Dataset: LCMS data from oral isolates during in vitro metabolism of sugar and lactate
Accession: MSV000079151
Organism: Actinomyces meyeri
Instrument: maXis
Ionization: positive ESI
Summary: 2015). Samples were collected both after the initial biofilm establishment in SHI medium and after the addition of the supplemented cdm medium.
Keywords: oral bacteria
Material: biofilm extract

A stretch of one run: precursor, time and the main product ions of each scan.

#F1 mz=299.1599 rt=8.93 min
105.070[14%], 121.098[11%], 122.101[11%], 131.085[14%], 148.124[12%], 163.108[16%], 167.995[12%], 215.071[14%], 215.103[27%], 225.091[22%], 228.023[13%], 243.099[14%], 245.054[11%], 251.110[12%], 253.194[18%], 257.249[20%], 258.256[12%], 259.163[20%], 265.139[12%], 281.159[14%], 282.195[14%], 299.162[100%]

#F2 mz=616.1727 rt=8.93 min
103.018[18%], 172.112[29%], 174.107[33%], 181.942[17%], 225.088[20%], 237.143[19%], 295.103[17%], 307.169[31%], 309.193[18%], 311.197[27%], 332.076[38%], 333.089[23%], 341.199[19%], 343.227[31%], 396.067[17%], 495.055[18%], 553.179[17%], 555.167[21%], 557.162[73%], 558.168[21%], 559.178[17%], 616.175[100%]

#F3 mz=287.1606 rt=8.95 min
116.053[6%], 121.107[6%], 131.084[9%], 141.067[5%], 157.098[5%], 161.095[5%], 161.133[5%], 171.080[5%], 176.217[5%], 183.112[5%], 185.096[13%], 185.192[6%], 198.953[5%], 209.123[5%], 211.149[5%], 213.126[7%], 230.198[5%], 233.089[8%], 269.187[15%], 270.196[5%], 285.234[8%], 287.161[100%]

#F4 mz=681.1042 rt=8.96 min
116.053[12%], 172.116[50%], 173.116[7%], 310.096[5%], 332.072[6%], 343.221[12%], 344.229[7%], 350.236[5%], 364.280[18%], 372.017[100%], 373.016[19%], 373.220[4%], 374.015[30%], 375.018[7%], 471.097[5%], 679.103[5%], 681.106[7%]

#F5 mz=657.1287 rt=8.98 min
170.042[9%], 172.115[14%], 172.145[8%], 181.945[8%], 184.988[8%], 269.199[8%], 339.195[8%], 341.209[13%], 343.223[100%], 344.232[32%], 345.231[13%], 347.203[8%], 349.235[14%], 366.055[13%], 422.152[9%], 557.161[12%], 616.173[22%], 617.174[17%], 633.309[8%], 637.338[15%], 655.267[10%], 657.138[20%]

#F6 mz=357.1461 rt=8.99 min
105.070[7%], 116.051[7%], 174.112[8%], 185.132[7%], 212.916[8%], 271.244[8%], 276.894[7%], 293.182[7%], 313.089[7%], 313.124[7%], 314.183[11%], 315.184[8%], 315.347[7%], 315.891[8%], 323.148[7%], 326.305[8%], 330.083[8%], 332.194[12%], 332.231[9%], 355.180[21%], 355.341[9%], 357.145[100%]

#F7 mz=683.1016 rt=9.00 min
116.052[17%], 172.116[77%], 221.155[7%], 313.149[7%], 316.051[9%], 324.147[8%], 340.193[7%], 343.222[35%], 344.229[22%], 357.144[8%], 361.245[7%], 364.133[7%], 364.285[12%], 366.294[19%], 372.017[100%], 373.018[20%], 373.189[7%], 374.014[74%], 375.017[14%], 376.008[13%], 582.235[7%], 681.095[9%]

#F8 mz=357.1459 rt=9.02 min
91.053[9%], 104.059[10%], 111.040[9%], 116.057[11%], 121.081[9%], 187.008[10%], 264.000[9%], 274.851[10%], 295.206[9%], 297.038[11%], 305.122[9%], 307.194[10%], 314.197[14%], 314.245[10%], 323.147[18%], 332.731[11%], 337.815[9%], 346.206[9%], 349.056[9%], 355.184[49%], 355.343[21%], 357.147[100%]

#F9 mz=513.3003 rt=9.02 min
102.093[10%], 167.993[12%], 194.109[12%], 198.969[11%], 205.091[11%], 312.058[16%], 329.223[14%], 333.211[10%], 344.221[11%], 349.287[15%], 355.166[12%], 392.143[10%], 404.156[10%], 405.168[22%], 410.159[12%], 418.948[10%], 423.167[10%], 446.143[11%], 451.223[11%], 489.064[10%], 493.113[11%], 513.301[100%]

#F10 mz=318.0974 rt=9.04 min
119.085[15%], 140.144[22%], 157.109[15%], 161.095[16%], 172.119[19%], 173.087[15%], 175.152[31%], 193.100[25%], 199.149[27%], 224.154[14%], 241.194[19%], 249.143[17%], 256.216[13%], 271.228[13%], 273.217[21%], 285.084[18%], 285.151[15%], 298.192[14%], 299.202[16%], 301.217[29%], 303.237[14%], 318.099[100%]

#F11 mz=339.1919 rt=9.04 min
121.105[14%], 135.078[12%], 158.973[11%], 175.153[10%], 201.047[12%], 204.085[31%], 210.106[14%], 277.219[20%], 282.914[12%], 291.204[11%], 293.126[11%], 295.059[12%], 297.148[11%], 299.157[11%], 301.186[15%], 303.241[15%], 306.082[13%], 323.199[11%], 324.294[21%], 337.099[23%], 337.190[18%], 339.189[100%]

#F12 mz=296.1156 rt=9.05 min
111.086[12%], 116.052[29%], 136.119[11%], 148.119[12%], 158.985[12%], 169.119[12%], 172.115[100%], 174.115[11%], 183.010[11%], 197.099[13%], 204.087[73%], 205.085[25%], 206.088[21%], 209.132[10%], 230.002[14%], 231.971[12%], 257.245[14%], 275.254[11%], 279.225[19%], 280.229[12%], 286.066[13%], 296.116[30%]

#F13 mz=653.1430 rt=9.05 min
116.052[23%], 172.116[68%], 173.116[9%], 286.034[12%], 319.227[8%], 320.097[8%], 325.212[8%], 337.106[10%], 349.908[7%], 352.320[20%], 353.320[8%], 355.177[8%], 357.152[14%], 358.038[100%], 359.042[13%], 359.121[12%], 359.226[9%], 360.036[55%], 361.037[15%], 473.097[10%], 616.172[16%], 653.152[11%]

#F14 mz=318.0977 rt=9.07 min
119.083[18%], 121.100[21%], 127.108[18%], 135.120[23%], 149.094[35%], 151.111[25%], 153.094[22%], 172.114[33%], 173.129[28%], 175.146[19%], 177.095[22%], 223.154[19%], 241.200[19%], 257.219[23%], 275.234[20%], 276.080[21%], 277.223[88%], 299.203[22%], 301.211[27%], 302.223[21%], 303.227[25%], 318.097[100%]

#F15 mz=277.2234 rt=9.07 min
98.970[11%], 107.046[10%], 125.061[13%], 132.899[11%], 134.095[11%], 145.102[11%], 177.156[15%], 183.026[15%], 187.070[10%], 195.902[10%], 209.048[10%], 217.048[13%], 219.182[15%], 242.968[13%], 257.230[10%], 258.944[13%], 259.133[11%], 259.200[12%], 264.090[16%], 271.978[12%], 275.168[12%], 277.225[100%]

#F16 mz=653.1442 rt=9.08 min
116.051[30%], 172.115[75%], 210.120[14%], 319.224[20%], 320.008[19%], 330.210[13%], 330.334[20%], 331.338[18%], 337.102[17%], 343.224[33%], 352.316[78%], 353.314[15%], 355.190[18%], 357.208[16%], 358.043[100%], 358.847[15%], 359.218[23%], 360.040[38%], 361.033[16%], 557.157[15%], 616.175[16%], 653.145[36%]

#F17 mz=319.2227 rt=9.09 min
123.113[15%], 139.109[16%], 149.132[22%], 159.113[16%], 174.115[16%], 175.145[15%], 215.175[22%], 217.163[25%], 233.158[18%], 234.933[26%], 243.210[23%], 257.228[41%], 272.205[25%], 274.218[15%], 277.076[16%], 277.225[49%], 285.219[43%], 301.217[54%], 303.233[63%], 304.235[28%], 317.209[34%], 319.224[100%]

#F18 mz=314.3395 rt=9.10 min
106.079[8%], 128.061[7%], 133.069[7%], 137.056[9%], 139.138[9%], 145.102[9%], 149.059[9%], 169.101[8%], 174.185[10%], 175.198[9%], 180.095[8%], 183.117[8%], 207.139[8%], 211.085[8%], 227.105[8%], 229.118[7%], 255.136[8%], 268.297[10%], 282.277[9%], 297.184[24%], 312.201[9%], 314.339[100%]

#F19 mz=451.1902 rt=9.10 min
133.085[21%], 180.063[33%], 244.973[23%], 245.014[58%], 247.016[21%], 279.034[18%], 284.980[17%], 313.273[100%], 351.127[37%], 369.140[37%], 370.158[18%], 376.040[23%], 381.174[18%], 387.144[17%], 399.063[19%], 405.158[53%], 408.002[17%], 410.161[22%], 429.227[18%], 436.280[28%], 446.169[28%], 449.102[25%]

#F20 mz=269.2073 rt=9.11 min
141.069[8%], 152.061[9%], 162.942[6%], 164.115[7%], 168.088[6%], 179.996[6%], 181.099[6%], 183.118[13%], 189.164[6%], 192.960[8%], 199.144[7%], 208.083[7%], 211.146[7%], 215.094[7%], 219.141[7%], 220.026[6%], 231.910[9%], 246.161[6%], 252.127[6%], 262.960[8%], 267.240[6%], 269.208[100%]

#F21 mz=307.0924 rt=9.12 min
133.103[15%], 137.084[16%], 145.099[22%], 163.074[22%], 165.101[11%], 172.115[11%], 178.980[11%], 188.158[12%], 228.143[14%], 233.225[12%], 246.083[13%], 261.137[11%], 261.221[11%], 264.161[11%], 271.070[11%], 274.146[11%], 286.063[12%], 287.107[12%], 288.241[12%], 289.214[19%], 305.152[30%], 307.095[100%]

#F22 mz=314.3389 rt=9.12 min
111.082[12%], 127.030[11%], 149.056[13%], 151.108[11%], 182.095[11%], 194.023[11%], 199.110[12%], 202.217[12%], 211.172[12%], 227.177[11%], 233.103[11%], 239.180[13%], 240.270[13%], 254.055[11%], 255.208[12%], 258.280[26%], 259.275[12%], 267.188[16%], 274.212[12%], 281.136[11%], 297.184[28%], 314.341[100%]

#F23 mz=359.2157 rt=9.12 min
164.026[8%], 204.931[9%], 213.056[8%], 233.185[9%], 245.138[10%], 248.914[9%], 289.029[10%], 296.294[10%], 301.215[10%], 312.111[11%], 315.209[9%], 317.971[9%], 319.143[10%], 327.172[10%], 341.211[11%], 341.247[9%], 347.930[11%], 354.907[9%], 356.679[9%], 357.146[57%], 357.203[50%], 359.218[100%]

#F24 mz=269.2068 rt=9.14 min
97.969[9%], 128.950[11%], 154.939[11%], 155.085[8%], 159.003[12%], 160.102[10%], 166.182[11%], 172.119[10%], 178.977[8%], 203.898[10%], 210.100[11%], 212.147[9%], 213.163[9%], 213.957[11%], 225.147[8%], 227.909[8%], 228.944[8%], 234.089[8%], 237.119[9%], 251.243[8%], 253.215[16%], 269.208[100%]

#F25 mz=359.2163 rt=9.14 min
156.137[14%], 170.099[12%], 172.080[13%], 172.117[16%], 203.135[13%], 241.163[13%], 280.256[13%], 284.201[14%], 294.253[16%], 303.165[13%], 304.229[14%], 312.663[15%], 319.161[16%], 324.069[15%], 338.082[13%], 342.219[15%], 348.216[13%], 356.277[13%], 357.143[73%], 357.203[61%], 357.254[25%], 359.216[100%]

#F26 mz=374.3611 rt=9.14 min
107.967[12%], 115.020[9%], 133.030[11%], 175.944[11%], 180.007[11%], 182.926[9%], 255.007[11%], 268.303[13%], 309.151[10%], 312.323[10%], 313.212[11%], 314.115[12%], 315.096[13%], 318.053[12%], 331.179[11%], 331.237[10%], 340.909[11%], 347.207[15%], 348.005[10%], 348.997[14%], 359.171[10%], 374.362[100%]

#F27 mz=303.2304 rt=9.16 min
105.070[27%], 121.063[17%], 133.065[16%], 135.078[27%], 144.086[16%], 151.146[14%], 161.096[17%], 187.112[14%], 187.145[20%], 189.164[15%], 215.106[14%], 227.135[16%], 243.208[17%], 243.890[15%], 259.136[15%], 266.158[14%], 272.162[16%], 283.201[31%], 285.221[35%], 301.172[14%], 301.214[27%], 303.227[100%]

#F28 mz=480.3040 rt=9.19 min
142.061[18%], 173.077[14%], 302.718[16%], 339.012[17%], 339.288[100%], 340.290[46%], 351.122[30%], 369.142[39%], 381.151[16%], 382.100[15%], 387.155[26%], 387.327[15%], 388.151[19%], 405.158[37%], 406.160[21%], 410.165[16%], 423.171[27%], 449.825[15%], 459.176[33%], 459.688[14%], 477.253[17%], 480.307[26%]

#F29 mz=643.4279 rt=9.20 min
155.100[22%], 172.961[18%], 189.049[20%], 210.123[26%], 242.280[20%], 270.144[19%], 317.847[18%], 323.198[26%], 325.211[100%], 339.179[19%], 341.209[72%], 343.225[72%], 359.224[20%], 370.246[21%], 388.381[19%], 464.754[21%], 482.253[18%], 597.343[21%], 624.455[18%], 639.977[19%], 640.323[22%], 640.874[19%]

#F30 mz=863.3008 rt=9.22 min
210.118[6%], 242.282[48%], 243.286[14%], 364.901[6%], 436.128[5%], 451.955[5%], 489.170[5%], 515.241[5%], 526.249[5%], 540.013[8%], 555.170[5%], 599.310[5%], 622.027[100%], 623.035[12%], 624.026[7%], 630.162[5%], 725.740[6%], 768.978[5%], 776.674[6%], 788.471[5%], 821.308[5%], 823.409[5%]

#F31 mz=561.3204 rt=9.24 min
96.077[16%], 150.129[15%], 233.188[13%], 242.283[100%], 243.289[44%], 244.052[16%], 293.172[14%], 306.145[16%], 318.234[13%], 319.226[16%], 321.244[18%], 337.852[14%], 357.154[26%], 363.171[27%], 372.152[14%], 396.122[20%], 452.221[16%], 496.296[15%], 502.754[15%], 508.563[14%], 539.117[19%], 540.090[14%]

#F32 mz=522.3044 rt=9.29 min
133.083[20%], 136.930[24%], 184.075[60%], 226.077[22%], 265.165[21%], 280.156[22%], 302.188[28%], 304.191[24%], 325.207[27%], 342.676[19%], 362.119[20%], 364.130[25%], 398.284[20%], 411.749[19%], 453.226[27%], 477.205[21%], 478.270[32%], 479.260[25%], 496.260[36%], 503.143[19%], 519.736[20%], 522.306[100%]

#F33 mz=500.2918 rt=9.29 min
105.034[19%], 133.085[10%], 163.077[10%], 183.109[10%], 206.085[9%], 215.024[10%], 221.111[10%], 234.071[10%], 243.158[10%], 317.979[11%], 323.192[9%], 339.210[11%], 351.683[10%], 365.131[10%], 415.676[11%], 444.086[16%], 446.227[10%], 478.807[9%], 492.004[11%], 497.277[11%], 497.779[9%], 500.293[100%]

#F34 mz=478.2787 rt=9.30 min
121.100[7%], 136.926[6%], 151.155[7%], 173.079[7%], 196.987[8%], 198.978[6%], 265.162[7%], 265.250[10%], 314.168[8%], 339.284[47%], 349.886[6%], 375.184[8%], 385.426[11%], 417.077[7%], 432.201[6%], 441.301[7%], 453.106[6%], 457.527[7%], 463.930[6%], 475.317[7%], 475.779[7%], 478.281[100%]

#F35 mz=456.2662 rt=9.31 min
121.061[5%], 155.105[5%], 172.109[7%], 188.993[5%], 199.127[5%], 226.985[5%], 242.240[5%], 244.127[5%], 246.002[5%], 266.918[5%], 273.128[5%], 321.173[5%], 323.195[5%], 339.283[5%], 366.111[5%], 375.199[5%], 401.105[5%], 406.757[6%], 426.432[5%], 453.261[9%], 453.768[5%], 456.268[100%]

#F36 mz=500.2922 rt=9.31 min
133.062[9%], 205.088[13%], 206.956[9%], 265.165[9%], 316.153[9%], 326.247[11%], 328.227[9%], 339.290[10%], 344.239[9%], 362.135[11%], 377.160[12%], 382.894[9%], 407.070[10%], 429.013[9%], 435.152[10%], 440.327[9%], 445.110[9%], 481.589[9%], 485.194[10%], 497.777[11%], 498.299[9%], 500.292[100%]

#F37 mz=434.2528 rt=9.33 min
138.046[4%], 139.077[7%], 145.120[10%], 148.997[7%], 155.070[13%], 163.130[7%], 165.096[5%], 217.107[10%], 229.173[5%], 291.114[5%], 317.194[17%], 340.101[4%], 340.134[4%], 344.177[7%], 352.960[5%], 358.149[9%], 369.139[5%], 404.208[6%], 414.172[5%], 431.736[5%], 432.193[17%], 434.255[100%]

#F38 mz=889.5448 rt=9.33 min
170.975[10%], 267.117[12%], 339.206[11%], 341.122[10%], 411.200[15%], 437.247[9%], 445.114[12%], 474.305[13%], 502.803[13%], 533.933[13%], 549.170[10%], 570.234[10%], 638.141[12%], 644.007[12%], 645.037[10%], 720.175[11%], 765.412[10%], 788.549[11%], 793.498[10%], 802.386[14%], 810.173[10%], 889.548[100%]

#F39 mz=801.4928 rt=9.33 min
102.065[3%], 177.108[3%], 181.084[3%], 200.094[2%], 242.283[3%], 271.155[3%], 306.180[2%], 327.103[3%], 343.221[4%], 380.215[2%], 408.456[3%], 415.923[3%], 446.904[3%], 469.826[2%], 482.021[2%], 646.003[3%], 646.134[4%], 717.065[2%], 741.426[3%], 798.540[3%], 799.154[5%], 801.495[100%]

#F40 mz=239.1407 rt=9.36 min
152.066[4%], 153.071[5%], 155.086[16%], 156.093[15%], 157.099[4%], 167.004[4%], 167.084[9%], 168.092[11%], 169.101[32%], 170.103[5%], 181.100[8%], 182.108[8%], 183.084[7%], 183.115[19%], 191.087[5%], 197.132[5%], 206.108[19%], 207.114[11%], 221.132[11%], 222.133[5%], 223.118[6%], 239.142[100%]

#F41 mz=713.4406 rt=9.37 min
173.113[1%], 199.087[1%], 243.120[1%], 277.232[1%], 365.134[2%], 372.236[1%], 421.106[1%], 449.934[1%], 460.669[1%], 481.283[1%], 519.201[1%], 541.113[2%], 566.628[1%], 574.047[1%], 574.195[1%], 577.246[1%], 622.030[1%], 645.628[1%], 658.618[1%], 660.796[1%], 692.314[1%], 713.443[100%]

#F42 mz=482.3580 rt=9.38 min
104.107[22%], 105.109[11%], 116.053[10%], 125.001[18%], 184.071[19%], 199.017[11%], 214.050[11%], 233.076[14%], 233.930[11%], 281.193[10%], 316.677[12%], 350.299[11%], 357.243[11%], 362.688[11%], 376.082[11%], 386.348[10%], 391.257[11%], 443.214[10%], 474.175[11%], 479.778[12%], 480.313[14%], 482.359[100%]

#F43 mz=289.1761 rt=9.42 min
128.064[6%], 131.080[6%], 133.071[6%], 142.078[12%], 145.103[9%], 147.082[8%], 185.098[9%], 214.138[6%], 223.026[7%], 229.179[6%], 231.138[8%], 240.153[7%], 245.194[6%], 259.120[7%], 266.148[8%], 269.184[15%], 271.208[6%], 272.248[6%], 281.710[6%], 287.200[9%], 287.237[15%], 289.177[100%]

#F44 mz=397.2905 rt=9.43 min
109.103[4%], 136.993[4%], 192.888[4%], 231.063[4%], 241.052[4%], 254.242[7%], 280.194[4%], 298.207[5%], 307.138[4%], 310.199[4%], 316.221[6%], 320.083[4%], 323.202[4%], 328.217[5%], 329.238[4%], 347.166[4%], 356.205[27%], 357.202[5%], 359.236[5%], 374.220[4%], 395.280[5%], 397.291[100%]

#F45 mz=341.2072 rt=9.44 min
105.032[4%], 138.938[4%], 269.143[3%], 271.203[4%], 291.232[4%], 291.725[5%], 294.096[4%], 297.292[4%], 300.120[3%], 300.199[4%], 303.175[4%], 306.748[7%], 310.128[4%], 310.206[4%], 311.184[3%], 316.214[7%], 325.292[4%], 326.303[4%], 339.104[4%], 339.193[12%], 339.230[3%], 341.209[100%]

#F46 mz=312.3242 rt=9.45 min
109.061[6%], 139.074[6%], 165.086[7%], 172.119[7%], 185.135[6%], 219.017[8%], 240.147[5%], 254.128[6%], 267.279[6%], 267.921[6%], 270.209[8%], 279.171[6%], 282.188[6%], 290.086[6%], 291.734[8%], 293.148[6%], 294.724[8%], 300.239[14%], 302.746[6%], 305.129[6%], 310.200[7%], 312.326[100%]

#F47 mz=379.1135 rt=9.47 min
105.032[18%], 106.077[11%], 115.054[10%], 163.074[58%], 164.072[14%], 167.012[10%], 198.131[10%], 231.023[10%], 252.161[10%], 275.241[9%], 278.147[12%], 281.106[12%], 294.245[10%], 295.124[10%], 315.192[12%], 318.248[10%], 331.002[10%], 337.976[15%], 341.210[16%], 356.987[10%], 362.908[11%], 379.116[100%]

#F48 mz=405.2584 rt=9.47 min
145.044[6%], 147.118[7%], 152.956[7%], 193.159[7%], 225.942[7%], 244.979[6%], 293.131[7%], 293.953[6%], 313.132[7%], 340.223[7%], 344.224[6%], 344.383[20%], 353.125[6%], 355.095[7%], 361.052[6%], 369.351[7%], 375.168[6%], 383.176[6%], 383.658[7%], 387.178[7%], 403.295[6%], 405.259[100%]

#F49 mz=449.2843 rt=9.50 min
159.021[12%], 168.106[11%], 204.109[10%], 218.126[16%], 249.068[14%], 303.127[10%], 305.035[11%], 323.213[10%], 338.946[10%], 382.902[11%], 389.178[10%], 394.686[12%], 403.232[12%], 409.982[10%], 410.498[10%], 413.678[10%], 419.176[11%], 423.195[12%], 424.184[12%], 426.798[11%], 439.822[11%], 449.284[100%]

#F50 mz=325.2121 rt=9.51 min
105.068[3%], 121.098[3%], 137.130[3%], 165.170[3%], 191.178[3%], 206.018[3%], 239.863[3%], 244.917[3%], 262.927[4%], 267.220[3%], 277.155[4%], 279.074[3%], 280.765[4%], 283.272[3%], 285.192[3%], 286.325[3%], 307.148[3%], 309.146[3%], 310.314[2%], 322.726[3%], 323.192[8%], 325.213[100%]

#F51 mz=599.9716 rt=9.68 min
121.065[29%], 133.084[22%], 144.081[21%], 163.070[25%], 165.094[19%], 177.110[23%], 232.133[24%], 256.298[21%], 257.304[27%], 276.149[29%], 343.157[26%], 491.290[19%], 531.677[19%], 551.301[21%], 551.822[23%], 565.991[27%], 566.699[22%], 572.651[20%], 580.669[21%], 597.969[35%], 598.302[30%], 599.974[100%]

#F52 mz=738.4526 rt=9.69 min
133.085[10%], 165.091[7%], 166.091[9%], 177.113[7%], 247.204[8%], 355.226[10%], 363.177[8%], 365.132[26%], 377.235[11%], 392.316[14%], 394.327[100%], 395.334[28%], 421.274[9%], 675.870[7%], 705.426[13%], 734.373[18%], 734.876[25%], 735.379[17%], 735.889[7%], 735.973[8%], 736.877[11%], 738.455[44%]

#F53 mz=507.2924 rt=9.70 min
102.070[8%], 121.065[12%], 133.085[10%], 163.080[9%], 190.115[13%], 201.897[8%], 221.138[9%], 226.121[9%], 265.160[10%], 277.091[10%], 284.174[8%], 314.172[9%], 362.121[20%], 429.313[10%], 441.271[8%], 478.277[15%], 495.254[8%], 499.992[8%], 503.126[11%], 504.940[8%], 505.289[28%], 507.294[100%]

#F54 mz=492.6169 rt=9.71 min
155.106[53%], 177.112[78%], 199.107[49%], 207.099[49%], 243.123[83%], 261.159[56%], 277.100[51%], 365.138[81%], 386.135[78%], 387.148[64%], 401.159[100%], 405.158[53%], 419.029[52%], 419.182[89%], 424.180[75%], 442.190[57%], 451.240[63%], 467.180[63%], 467.895[51%], 485.303[47%], 490.570[49%], 490.952[80%]

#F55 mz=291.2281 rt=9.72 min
105.070[5%], 109.107[6%], 135.076[4%], 135.117[5%], 142.073[4%], 145.099[5%], 149.135[5%], 160.992[5%], 169.099[5%], 177.126[5%], 189.131[5%], 206.104[5%], 229.194[5%], 236.130[5%], 253.148[5%], 267.152[5%], 271.168[8%], 271.202[5%], 273.223[5%], 282.917[5%], 289.211[12%], 291.229[100%]

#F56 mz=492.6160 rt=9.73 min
102.065[56%], 155.096[61%], 171.100[54%], 177.073[56%], 199.124[55%], 221.110[56%], 240.104[59%], 321.169[58%], 339.169[54%], 365.135[90%], 401.166[68%], 405.196[56%], 413.723[54%], 419.178[74%], 421.199[78%], 424.184[100%], 442.190[66%], 452.750[60%], 463.262[65%], 473.202[66%], 477.261[61%], 478.566[64%]

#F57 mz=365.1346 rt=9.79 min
107.090[2%], 179.993[2%], 187.149[2%], 195.123[3%], 201.164[2%], 204.083[2%], 229.058[2%], 265.203[2%], 306.194[2%], 322.973[16%], 323.979[4%], 324.237[2%], 324.969[2%], 325.166[2%], 325.214[6%], 326.218[3%], 327.229[24%], 331.089[2%], 331.263[2%], 344.228[2%], 362.972[2%], 365.136[100%]

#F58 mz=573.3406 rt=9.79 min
124.080[4%], 199.121[4%], 221.057[5%], 233.077[5%], 243.158[5%], 270.313[4%], 327.229[10%], 347.868[4%], 451.798[4%], 524.926[5%], 543.959[6%], 551.644[6%], 556.230[4%], 560.925[4%], 570.310[5%], 570.625[18%], 570.715[5%], 570.888[5%], 570.955[11%], 571.296[7%], 571.360[7%], 573.342[100%]

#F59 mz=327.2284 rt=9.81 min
137.010[1%], 138.006[1%], 143.074[1%], 159.121[1%], 171.011[1%], 180.092[1%], 185.137[1%], 257.205[1%], 273.181[1%], 284.171[1%], 285.169[2%], 285.277[2%], 287.316[1%], 299.203[1%], 299.987[1%], 308.664[1%], 316.663[1%], 317.141[1%], 325.172[1%], 325.215[14%], 325.282[1%], 327.229[100%]

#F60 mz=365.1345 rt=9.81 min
100.074[3%], 213.166[3%], 224.041[3%], 241.178[3%], 243.098[5%], 261.107[3%], 275.938[3%], 279.713[4%], 305.256[3%], 308.252[3%], 318.713[4%], 322.977[7%], 324.219[4%], 325.213[12%], 326.215[4%], 327.229[25%], 331.248[3%], 333.218[3%], 336.043[3%], 342.211[3%], 346.003[3%], 365.134[100%]

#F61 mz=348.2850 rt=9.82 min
95.087[13%], 97.069[14%], 147.116[15%], 173.095[10%], 190.115[11%], 209.166[12%], 217.212[13%], 233.136[12%], 243.108[10%], 254.163[13%], 255.214[10%], 259.236[11%], 296.141[12%], 301.151[11%], 306.211[11%], 308.168[23%], 323.199[11%], 326.172[11%], 328.133[10%], 331.252[10%], 346.244[13%], 348.285[100%]

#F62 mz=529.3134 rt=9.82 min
133.084[8%], 167.091[7%], 168.078[7%], 177.111[7%], 182.106[7%], 199.125[8%], 200.119[7%], 210.115[7%], 251.158[6%], 279.846[6%], 341.204[8%], 388.291[6%], 409.217[7%], 507.952[7%], 526.594[13%], 526.795[8%], 526.856[7%], 526.925[11%], 527.262[7%], 527.328[10%], 527.619[7%], 529.314[100%]

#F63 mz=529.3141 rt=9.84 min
165.086[6%], 166.089[5%], 212.127[5%], 232.126[5%], 238.054[5%], 248.995[6%], 288.241[6%], 368.273[5%], 405.349[5%], 417.219[6%], 439.159[5%], 451.361[7%], 466.269[6%], 484.655[5%], 486.769[5%], 505.045[5%], 507.287[13%], 512.616[5%], 525.289[7%], 526.313[5%], 526.981[5%], 529.315[100%]
